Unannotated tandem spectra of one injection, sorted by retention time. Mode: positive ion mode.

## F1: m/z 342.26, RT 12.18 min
123.054:42 140.051:100 167.151:2 185.078:13 215.850:2 261.109:3 297.236:1 301.076:2 306.273:2 306.983:1 324.104:4 324.848:3

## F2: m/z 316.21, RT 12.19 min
171.021:19 193.016:3 210.245:3 210.939:87 213.925:2 227.216:11 242.271:6 245.229:31 253.156:2 260.161:4 263.099:100 271.287:3 274.197:3 274.929:4 280.184:7 281.056:93 297.920:10 299.282:3

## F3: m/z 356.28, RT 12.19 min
123.111:100 131.934:2 154.071:22 185.015:20 202.956:4 268.246:2 311.272:2 314.870:7 320.173:2 321.075:9 324.235:2 325.239:7 331.921:2 338.284:4 338.857:6 340.402:2 347.651:6 356.275:2

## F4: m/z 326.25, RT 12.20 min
145.025:7 195.169:7 199.052:3 215.002:8 232.964:9 256.129:4 262.318:7 263.251:8 269.240:10 270.058:53 282.069:4 284.993:4 290.335:4 291.205:8 294.363:11 308.176:14 309.134:100 317.254:24

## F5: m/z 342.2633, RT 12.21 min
123.074:42 140.000:100 141.112:24 178.079:1 185.102:10 185.806:2 199.059:2 201.047:1 203.124:3 251.064:2 283.194:2 296.996:1 298.148:1 299.246:4 307.992:1 325.196:14 326.074:2 333.737:3

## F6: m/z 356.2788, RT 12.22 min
123.014:100 124.099:14 185.176:23 186.081:6 223.150:4 270.971:5 293.297:5 294.321:6 295.369:6 313.660:5 315.676:6 320.961:7 325.307:5 329.007:7 339.017:22 340.076:7 347.747:13 348.693:7

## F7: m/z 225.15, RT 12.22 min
107.030:4 108.984:30 121.003:7 122.975:16 136.983:4 139.153:8 147.149:4 149.139:6 151.078:6 165.028:32 166.952:94 179.175:6 183.084:32 184.004:6 189.055:18 193.078:7 207.043:100 208.196:4

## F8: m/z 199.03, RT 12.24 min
78.999:18 80.909:39 82.916:69 86.030:16 93.087:24 95.026:35 96.990:67 99.952:19 106.950:49 110.991:41 113.959:18 120.961:43 125.046:25 128.005:21 135.128:21 157.917:100 180.133:16 181.064:37

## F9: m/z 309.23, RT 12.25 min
115.065:6 117.033:73 164.930:5 174.991:75 179.175:4 193.039:29 211.112:5 233.109:40 249.195:7 251.066:24 263.053:8 267.874:11 271.131:5 272.996:16 277.129:5 290.191:63 291.126:100 299.740:4

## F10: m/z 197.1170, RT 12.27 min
106.944:3 133.012:3 135.007:56 136.984:1 151.170:1 161.057:14 179.083:100

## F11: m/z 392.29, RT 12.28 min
148.993:100 149.897:37 166.969:15 167.928:11 260.788:3 279.021:16 279.990:35 293.089:4 297.060:7 333.735:2 335.213:3 337.228:3 339.249:2 349.171:2 356.984:2 374.206:11 374.993:5 382.765:2

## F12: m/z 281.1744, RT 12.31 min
133.135:3 167.170:3 174.948:3 178.941:2 185.084:2 192.803:3 199.122:7 207.081:5 211.155:3 217.198:3 221.199:4 222.996:3 227.086:14 234.774:9 239.215:3 240.035:4 245.130:53 263.010:100

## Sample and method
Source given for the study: sea water
Acquired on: TSQ Vantage (Thermo Scientific)
Run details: setting: coastal bay, surface water; method: reverse phase LC, TSQ Vantage SRM, ESI; material: surface seawater
Project: MetaboLights MTBLS293 - GNPS Metabolites from surface seawater collected in Narragansett Bay
Accession: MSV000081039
